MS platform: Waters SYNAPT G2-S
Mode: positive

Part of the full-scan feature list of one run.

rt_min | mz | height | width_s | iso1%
11.94 | 820.642 | 4.9e2 | 28 | -
11.94 | 855.691 | 4.7e2 | 11 | -
11.94 | 922.733 | 4.4e2 | 8 | -
11.94 | 727.534 | 4.1e2 | 18 | -
11.94 | 574.541 | 4.0e2 | 6 | -
11.96 | 645.460 | 8.0e2 | 22 | -
11.96 | 920.716 | 4.6e2 | 25 | -
11.96 | 195.123 | 4.3e2 | 19 | -
11.96 | 882.696 | 3.6e2 | 36 | -
11.98 | 420.042 | 1.0e3 | 36 | -
11.98 | 862.663 | 7.2e2 | 18 | 72
11.98 | 920.732 | 4.5e2 | 17 | -
11.98 | 732.581 | 3.9e2 | 33 | -
11.98 | 649.479 | 3.6e2 | 18 | -
11.99 | 462.953 | 5.7e2 | 32 | -
11.99 | 469.328 | 5.6e2 | 39 | -
11.99 | 818.631 | 5.0e2 | 8 | -
11.99 | 703.544 | 4.8e2 | 38 | -
11.99 | 701.534 | 4.2e2 | 12 | -
11.99 | 914.676 | 3.9e2 | 67 | -
12.01 | 696.649 | 2.1e3 | 12 | 46
12.01 | 726.528 | 5.7e2 | 17 | -
12.01 | 870.738 | 5.5e2 | 22 | -
12.01 | 782.575 | 4.0e2 | 6 | -
12.01 | 820.658 | 3.7e2 | 4 | -
12.03 | 862.654 | 6.3e2 | 10 | -
12.03 | 689.491 | 4.6e2 | 23 | -
12.03 | 728.603 | 4.1e2 | 31 | -
12.03 | 792.617 | 4.1e2 | 16 | -
12.03 | 846.753 | 3.9e2 | 33 | -
12.03 | 490.212 | 3.5e2 | 12 | -
12.05 | 827.627 | 4.4e2 | 32 | -
12.05 | 526.430 | 4.4e2 | 46 | -
12.05 | 686.553 | 4.3e2 | 23 | -
12.05 | 627.435 | 3.7e2 | 11 | -
12.05 | 871.655 | 3.7e2 | 54 | -
12.05 | 865.677 | 3.6e2 | 12 | -
12.05 | 692.494 | 3.4e2 | 12 | -
12.06 | 666.602 | 9.3e2 | 12 | 56
12.06 | 489.287 | 7.2e2 | 39 | -
12.06 | 820.742 | 7.0e2 | 48 | -
12.06 | 908.701 | 6.0e2 | 22 | -
12.06 | 773.569 | 4.8e2 | 39 | -
12.06 | 395.168 | 4.7e2 | 39 | -
12.06 | 517.430 | 4.2e2 | 31 | -
12.06 | 783.574 | 4.1e2 | 18 | -
12.06 | 577.435 | 3.9e2 | 9 | -
12.06 | 750.611 | 3.9e2 | 18 | -
12.06 | 893.697 | 3.8e2 | 37 | -
12.06 | 877.653 | 3.5e2 | 23 | -
12.08 | 803.652 | 9.5e2 | 17 | -
12.08 | 733.531 | 6.9e2 | 23 | -
12.08 | 774.595 | 6.2e2 | 8 | -
12.08 | 340.085 | 5.5e2 | 49 | -
12.08 | 766.693 | 4.2e2 | 8 | -
12.08 | 717.560 | 3.7e2 | 11 | -
12.08 | 899.775 | 3.6e2 | 25 | -
12.08 | 363.310 | 3.6e2 | 82 | -
12.08 | 379.193 | 3.5e2 | 13 | -
12.10 | 818.641 | 6.4e2 | 16 | -
12.10 | 819.633 | 6.1e2 | 10 | -
12.10 | 855.691 | 4.3e2 | 12 | -
12.10 | 692.617 | 4.0e2 | 23 | -
12.10 | 762.567 | 3.9e2 | 27 | -
12.10 | 831.678 | 3.9e2 | 32 | -
12.10 | 173.079 | 3.5e2 | 5 | -
12.13 | 817.665 | 1.1e3 | 12 | -
12.13 | 844.685 | 1.1e3 | 14 | -
12.13 | 775.615 | 9.4e2 | 5 | -
12.13 | 719.527 | 8.3e2 | 23 | -
12.13 | 768.708 | 6.4e2 | 10 | 41
12.13 | 797.744 | 5.8e2 | 8 | -
12.13 | 898.783 | 5.7e2 | 9 | -
12.13 | 816.660 | 5.7e2 | 8 | -
12.13 | 667.560 | 5.4e2 | 7 | -
12.13 | 891.662 | 5.0e2 | 26 | -
12.13 | 809.740 | 4.6e2 | 28 | -
12.13 | 902.720 | 4.0e2 | 11 | -
12.13 | 828.658 | 3.9e2 | 10 | -
12.13 | 639.483 | 3.9e2 | 8 | -
12.13 | 895.719 | 3.9e2 | 19 | -
12.13 | 752.582 | 3.8e2 | 25 | -
12.13 | 849.605 | 3.8e2 | 12 | -
12.13 | 839.287 | 3.4e2 | 41 | -
12.13 | 458.276 | 3.4e2 | 7 | -
12.14 | 946.753 | 4.3e2 | 17 | 63
12.14 | 814.575 | 3.5e2 | 21 | -
12.14 | 291.141 | 3.4e2 | 33 | -
12.16 | 751.571 | 1.4e3 | 14 | 86
12.16 | 732.511 | 1.1e3 | 160 | -
12.16 | 533.309 | 7.2e2 | 18 | -
12.16 | 818.624 | 5.9e2 | 19 | -
12.16 | 442.301 | 4.2e2 | 40 | -
12.16 | 682.514 | 4.0e2 | 9 | -
12.16 | 732.575 | 3.7e2 | 6 | -
12.16 | 594.458 | 3.6e2 | 19 | -
12.16 | 817.592 | 3.5e2 | 7 | -
12.18 | 666.640 | 9.5e2 | 14 | -
12.18 | 731.524 | 4.7e2 | 27 | -
12.18 | 335.167 | 4.6e2 | 37 | -
12.18 | 731.574 | 4.6e2 | 36 | -
12.18 | 871.740 | 3.9e2 | 16 | -
12.18 | 790.635 | 3.9e2 | 12 | -
12.18 | 250.177 | 3.9e2 | 20 | -
12.18 | 865.682 | 3.9e2 | 10 | 86
12.18 | 729.560 | 3.9e2 | 25 | -
12.19 | 667.452 | 4.5e2 | 14 | -
12.19 | 557.408 | 4.1e2 | 62 | -
12.21 | 843.680 | 1.4e3 | 38 | -
12.21 | 774.609 | 6.4e2 | 8 | -
12.21 | 817.655 | 5.6e2 | 6 | -
12.21 | 903.726 | 4.3e2 | 20 | -
12.21 | 863.634 | 4.1e2 | 18 | -
12.21 | 719.558 | 3.5e2 | 24 | -
12.21 | 730.569 | 3.5e2 | 15 | -
12.21 | 236.168 | 3.4e2 | 8 | -
12.23 | 823.761 | 6.5e2 | 9 | -
12.23 | 714.582 | 3.9e2 | 21 | -
12.23 | 754.690 | 3.8e2 | 22 | -
12.23 | 508.581 | 3.8e2 | 7 | -
12.23 | 817.623 | 3.6e2 | 18 | -
12.23 | 689.527 | 3.4e2 | 14 | -
12.25 | 782.564 | 5.8e2 | 19 | -
12.25 | 804.655 | 5.5e2 | 36 | -
12.25 | 714.591 | 4.6e2 | 8 | -
12.25 | 683.511 | 4.6e2 | 27 | -
12.25 | 746.538 | 4.3e2 | 20 | -
12.25 | 744.536 | 3.9e2 | 11 | -
12.26 | 654.601 | 4.9e2 | 12 | -
12.26 | 506.186 | 4.4e2 | 11 | -
12.26 | 791.584 | 3.8e2 | 21 | -
12.26 | 567.389 | 3.6e2 | 22 | -
12.26 | 717.500 | 3.6e2 | 12 | -
12.26 | 892.672 | 3.5e2 | 20 | -
12.28 | 855.679 | 5.9e2 | 20 | -
12.28 | 523.471 | 5.3e2 | 38 | -
12.28 | 517.334 | 5.0e2 | 81 | -
12.28 | 700.571 | 4.2e2 | 33 | -
12.28 | 724.606 | 4.1e2 | 25 | -
12.28 | 735.534 | 4.0e2 | 18 | -
12.28 | 878.649 | 3.7e2 | 18 | -
12.30 | 570.596 | 3.1e3 | 7 | 52
12.30 | 550.342 | 6.5e2 | 34 | -
12.30 | 845.676 | 4.2e2 | 5 | -
12.30 | 395.164 | 4.1e2 | 9 | -
12.30 | 594.367 | 4.0e2 | 16 | -
12.30 | 1046.845 | 3.9e2 | 11 | -
12.30 | 690.532 | 3.8e2 | 17 | -
12.30 | 395.204 | 3.7e2 | 20 | -
12.30 | 482.405 | 3.6e2 | 62 | -
12.30 | 647.488 | 3.6e2 | 20 | -
12.31 | 533.314 | 4.8e2 | 7 | -
12.31 | 215.126 | 4.6e2 | 84 | -
12.31 | 793.593 | 4.4e2 | 21 | -
12.31 | 779.570 | 3.9e2 | 23 | -
12.33 | 802.697 | 4.8e2 | 20 | -
12.33 | 706.506 | 4.3e2 | 23 | -
12.33 | 917.693 | 4.2e2 | 15 | -
12.33 | 739.574 | 3.8e2 | 24 | -
12.33 | 301.075 | 3.8e2 | 17 | -
12.33 | 626.660 | 3.8e2 | 15 | -
12.33 | 747.585 | 3.7e2 | 12 | -
12.35 | 745.533 | 5.5e2 | 25 | -
12.35 | 898.771 | 5.3e2 | 22 | -
12.35 | 864.675 | 5.1e2 | 25 | -
12.35 | 813.634 | 4.4e2 | 27 | -
12.35 | 869.705 | 4.3e2 | 13 | -
12.35 | 664.461 | 4.0e2 | 15 | -
12.35 | 421.351 | 3.6e2 | 40 | -
12.37 | 445.263 | 8.3e2 | 63 | -
12.37 | 682.508 | 7.7e2 | 17 | -
12.37 | 830.665 | 6.8e2 | 20 | -
12.37 | 778.572 | 5.9e2 | 22 | -
12.37 | 788.637 | 5.5e2 | 13 | -
12.37 | 719.527 | 5.5e2 | 11 | -
12.37 | 820.646 | 4.3e2 | 21 | -
12.37 | 789.621 | 4.2e2 | 9 | -
12.37 | 751.564 | 4.2e2 | 7 | -
12.37 | 905.682 | 3.7e2 | 53 | -
12.37 | 856.719 | 3.6e2 | 10 | -
12.39 | 539.382 | 2.0e3 | 6 | 11
12.39 | 429.239 | 1.2e3 | 13 | -
12.39 | 815.653 | 9.4e2 | 28 | 50
12.39 | 820.735 | 8.8e2 | 15 | -
12.39 | 826.625 | 7.5e2 | 20 | 45
12.39 | 834.752 | 6.3e2 | 40 | 54
12.39 | 809.570 | 6.2e2 | 11 | -
12.39 | 756.632 | 6.1e2 | 15 | -
12.39 | 919.705 | 6.0e2 | 17 | 74
12.39 | 891.667 | 5.9e2 | 13 | -
12.39 | 734.539 | 5.8e2 | 11 | -
12.39 | 549.486 | 5.7e2 | 7 | -
12.39 | 832.688 | 5.2e2 | 9 | -
12.39 | 551.504 | 4.8e2 | 13 | -
12.39 | 351.100 | 4.6e2 | 22 | -
12.39 | 131.065 | 4.6e2 | 10 | -
12.39 | 350.254 | 4.5e2 | 55 | -
12.39 | 733.577 | 4.1e2 | 17 | -
12.39 | 900.794 | 3.9e2 | 29 | 58
12.39 | 337.105 | 3.9e2 | 50 | -
12.39 | 904.731 | 3.8e2 | 6 | -
12.39 | 795.727 | 3.6e2 | 37 | -
12.39 | 944.740 | 3.6e2 | 20 | -
12.39 | 769.706 | 3.6e2 | 10 | -
12.41 | 782.597 | 9.2e2 | 17 | -
12.41 | 506.317 | 8.2e2 | 14 | -
12.41 | 829.659 | 5.3e2 | 20 | -
12.41 | 845.689 | 5.0e2 | 36 | -
12.41 | 839.656 | 3.9e2 | 22 | -
12.41 | 780.708 | 3.9e2 | 33 | -
12.41 | 689.531 | 3.6e2 | 10 | -
12.43 | 688.483 | 1.4e3 | 38 | -
12.43 | 809.562 | 5.8e2 | 10 | -
12.43 | 738.564 | 5.4e2 | 23 | -
12.43 | 810.572 | 5.3e2 | 10 | -
12.43 | 240.232 | 5.1e2 | 60 | -
12.43 | 696.581 | 4.6e2 | 43 | -
12.43 | 614.482 | 4.5e2 | 47 | -
12.43 | 105.954 | 4.3e2 | 46 | -
12.43 | 902.732 | 4.0e2 | 18 | -
12.45 | 675.514 | 7.1e2 | 10 | 47
12.45 | 670.559 | 5.1e2 | 15 | 69
12.45 | 757.638 | 3.5e2 | 16 | -
12.46 | 665.386 | 4.2e2 | 33 | -
12.46 | 383.315 | 4.0e2 | 17 | -
12.46 | 728.606 | 3.9e2 | 13 | -
12.48 | 691.489 | 1.2e3 | 20 | 51
12.48 | 281.052 | 5.8e2 | 5 | -
12.48 | 742.620 | 4.3e2 | 29 | -
12.48 | 351.141 | 4.1e2 | 37 | -
12.48 | 350.252 | 3.8e2 | 24 | -
12.50 | 536.164 | 3.5e3 | 5 | 37
12.50 | 489.209 | 9.8e2 | 79 | -
12.51 | 645.461 | 7.0e2 | 64 | -
12.51 | 827.644 | 4.6e2 | 16 | -
12.51 | 845.668 | 4.2e2 | 19 | -
12.51 | 718.561 | 3.6e2 | 10 | -
12.51 | 684.202 | 3.4e2 | 9 | -
12.53 | 667.454 | 5.4e2 | 18 | -
12.53 | 788.626 | 3.5e2 | 41 | -
12.55 | 775.546 | 6.4e2 | 18 | -
12.55 | 695.590 | 5.7e2 | 6 | -
12.55 | 621.362 | 5.4e2 | 80 | -
12.55 | 566.384 | 4.8e2 | 7 | -
12.55 | 734.539 | 3.6e2 | 6 | -
12.55 | 640.586 | 3.6e2 | 51 | -
12.55 | 701.532 | 3.5e2 | 22 | -
12.57 | 803.640 | 5.7e2 | 6 | -
12.57 | 654.602 | 5.1e2 | 10 | -
12.57 | 830.663 | 4.0e2 | 15 | -
12.57 | 844.675 | 3.9e2 | 8 | -
12.57 | 663.465 | 3.8e2 | 12 | -
12.57 | 605.490 | 3.5e2 | 22 | -
12.58 | 717.505 | 5.0e2 | 21 | -
12.58 | 801.630 | 4.3e2 | 33 | -
12.58 | 692.501 | 4.2e2 | 7 | -
12.58 | 706.508 | 3.9e2 | 16 | -
12.58 | 821.740 | 3.6e2 | 45 | -
12.58 | 236.167 | 3.6e2 | 16 | -
12.58 | 743.618 | 3.5e2 | 20 | -
12.60 | 774.542 | 1.4e3 | 17 | -
12.60 | 776.537 | 5.8e2 | 33 | 47
12.60 | 771.560 | 4.0e2 | 29 | -
12.60 | 309.279 | 3.9e2 | 62 | -
12.60 | 686.561 | 3.9e2 | 15 | -
12.60 | 492.379 | 3.8e2 | 5 | -
12.60 | 655.604 | 3.8e2 | 8 | -
12.60 | 790.643 | 3.5e2 | 19 | -
12.62 | 469.329 | 4.7e2 | 28 | -
12.63 | 816.599 | 7.9e2 | 8 | -
12.63 | 269.099 | 6.1e2 | 37 | -
12.63 | 779.584 | 4.5e2 | 11 | -
12.63 | 512.379 | 4.4e2 | 20 | -
12.63 | 827.631 | 4.4e2 | 29 | -
12.63 | 552.636 | 4.0e2 | 38 | -
12.63 | 556.441 | 3.9e2 | 43 | -
12.63 | 902.720 | 3.7e2 | 15 | -
12.63 | 891.677 | 3.7e2 | 14 | -
12.63 | 664.511 | 3.5e2 | 10 | -
12.66 | 413.266 | 1.1e3 | 22 | -
12.66 | 794.721 | 7.8e2 | 31 | -
12.66 | 768.705 | 7.7e2 | 10 | -
12.66 | 921.734 | 6.5e2 | 13 | -
12.66 | 876.711 | 6.5e2 | 24 | 66
12.66 | 780.699 | 6.4e2 | 4 | -
12.66 | 820.650 | 5.5e2 | 23 | -
12.66 | 430.244 | 5.3e2 | 9 | -
12.66 | 313.185 | 5.2e2 | 53 | -
12.66 | 684.574 | 5.0e2 | 19 | -
12.66 | 828.650 | 4.9e2 | 16 | 50
12.66 | 694.545 | 4.8e2 | 26 | -
12.66 | 801.699 | 4.8e2 | 14 | -
12.66 | 903.735 | 4.7e2 | 12 | -
12.66 | 681.576 | 4.7e2 | 9 | -
12.66 | 809.739 | 4.4e2 | 16 | 69
12.66 | 919.715 | 4.4e2 | 22 | -
12.66 | 920.704 | 4.3e2 | 15 | -
12.66 | 335.124 | 4.3e2 | 25 | -
12.66 | 488.392 | 3.8e2 | 17 | -
12.66 | 799.673 | 3.7e2 | 15 | -
12.66 | 893.694 | 3.6e2 | 30 | -
12.66 | 731.522 | 3.5e2 | 16 | -
12.66 | 748.525 | 3.4e2 | 16 | -
12.68 | 832.239 | 4.3e2 | 13 | -
12.68 | 393.299 | 4.3e2 | 18 | -
12.68 | 551.502 | 4.1e2 | 27 | -
12.68 | 856.688 | 3.8e2 | 11 | -
12.70 | 844.686 | 9.8e2 | 47 | -
12.70 | 813.695 | 4.1e2 | 28 | 82
12.70 | 705.540 | 4.1e2 | 26 | -
12.70 | 895.714 | 3.9e2 | 42 | -
12.70 | 814.637 | 3.5e2 | 25 | -
12.70 | 714.589 | 3.5e2 | 16 | -
12.71 | 780.592 | 1.0e3 | 8 | 76
12.71 | 505.183 | 9.0e2 | 28 | -
12.71 | 796.743 | 6.0e2 | 12 | -
12.71 | 867.682 | 4.4e2 | 49 | -
12.71 | 868.686 | 4.4e2 | 9 | -
12.71 | 921.723 | 4.0e2 | 22 | -
12.71 | 776.628 | 3.4e2 | 19 | -
12.73 | 816.588 | 1.7e3 | 26 | 57
12.73 | 782.718 | 8.3e2 | 33 | -
12.73 | 816.658 | 6.0e2 | 16 | -
12.73 | 842.669 | 5.3e2 | 38 | -
12.73 | 783.604 | 4.5e2 | 14 | -
12.73 | 792.707 | 4.0e2 | 47 | -
12.75 | 770.561 | 5.8e2 | 60 | -
12.75 | 855.683 | 5.7e2 | 12 | -
12.75 | 351.100 | 3.9e2 | 16 | -
12.75 | 677.509 | 3.7e2 | 13 | -
12.77 | 870.651 | 4.6e2 | 37 | -
12.77 | 823.744 | 4.5e2 | 7 | -
12.77 | 790.633 | 3.4e2 | 7 | -
12.80 | 817.603 | 9.8e2 | 7 | -
12.80 | 430.389 | 5.8e2 | 32 | -
12.80 | 759.593 | 3.8e2 | 26 | -
12.80 | 727.540 | 3.7e2 | 13 | -
12.80 | 672.538 | 3.7e2 | 10 | -
12.80 | 291.141 | 3.4e2 | 9 | -
12.82 | 489.284 | 7.0e2 | 7 | -
12.82 | 733.517 | 5.7e2 | 8 | -
12.82 | 816.643 | 4.5e2 | 8 | -
12.82 | 831.661 | 4.5e2 | 15 | -
12.82 | 326.376 | 4.5e2 | 8 | -
12.82 | 761.598 | 4.2e2 | 37 | -
12.82 | 598.628 | 3.9e2 | 62 | -
12.83 | 577.335 | 6.6e2 | 20 | -
12.83 | 1084.807 | 5.1e2 | 12 | -
12.83 | 814.596 | 4.9e2 | 17 | -
12.83 | 594.459 | 4.2e2 | 11 | -
12.85 | 227.201 | 7.4e2 | 20 | -
12.85 | 354.284 | 6.2e2 | 30 | -
12.85 | 361.363 | 5.3e2 | 10 | -
12.85 | 782.603 | 5.2e2 | 18 | -
12.85 | 663.458 | 4.3e2 | 13 | -
12.87 | 489.289 | 7.0e2 | 17 | -
12.87 | 761.573 | 6.9e2 | 13 | -
12.87 | 827.648 | 5.4e2 | 22 | -
12.87 | 570.460 | 4.5e2 | 13 | -
12.87 | 891.669 | 4.4e2 | 14 | -
12.87 | 871.736 | 3.7e2 | 20 | -
12.87 | 809.738 | 3.7e2 | 12 | -
12.89 | 803.648 | 8.0e2 | 15 | 57
12.89 | 682.510 | 7.9e2 | 32 | -
12.89 | 841.667 | 7.1e2 | 24 | 81
12.89 | 898.770 | 6.8e2 | 18 | -
12.89 | 908.701 | 5.7e2 | 15 | -
12.89 | 645.456 | 5.6e2 | 13 | -
12.89 | 395.206 | 5.0e2 | 12 | -
12.89 | 787.619 | 4.9e2 | 16 | -
12.89 | 557.407 | 4.8e2 | 19 | -
12.89 | 1014.767 | 4.5e2 | 16 | -
12.89 | 801.688 | 4.3e2 | 34 | -
12.89 | 689.533 | 4.0e2 | 8 | -
12.89 | 874.782 | 3.5e2 | 30 | -
12.89 | 698.591 | 3.5e2 | 18 | -
12.89 | 893.700 | 3.4e2 | 8 | -
12.90 | 761.566 | 6.1e2 | 11 | -
12.90 | 720.531 | 4.2e2 | 20 | -
12.90 | 740.638 | 3.9e2 | 30 | -
12.90 | 754.689 | 3.6e2 | 21 | -
12.93 | 843.682 | 1.9e3 | 11 | -
12.93 | 822.753 | 1.5e3 | 60 | 42
12.93 | 817.666 | 1.2e3 | 47 | -
12.93 | 429.240 | 1.1e3 | 30 | -
12.93 | 1040.779 | 9.6e2 | 14 | 70
12.93 | 789.637 | 9.4e2 | 15 | 47
12.93 | 327.253 | 9.3e2 | 7 | -
12.93 | 869.698 | 9.2e2 | 7 | 62
12.93 | 808.737 | 9.1e2 | 13 | -
12.93 | 782.595 | 9.0e2 | 7 | -
12.93 | 782.721 | 8.9e2 | 9 | 36
12.93 | 649.481 | 8.5e2 | 11 | 39
12.93 | 970.739 | 8.5e2 | 10 | 62
12.93 | 830.672 | 7.9e2 | 8 | -
12.93 | 803.655 | 7.8e2 | 19 | -
12.93 | 522.386 | 7.6e2 | 11 | -
12.93 | 898.783 | 7.5e2 | 6 | -
12.93 | 827.708 | 7.1e2 | 76 | 45
12.93 | 801.699 | 6.7e2 | 5 | 31
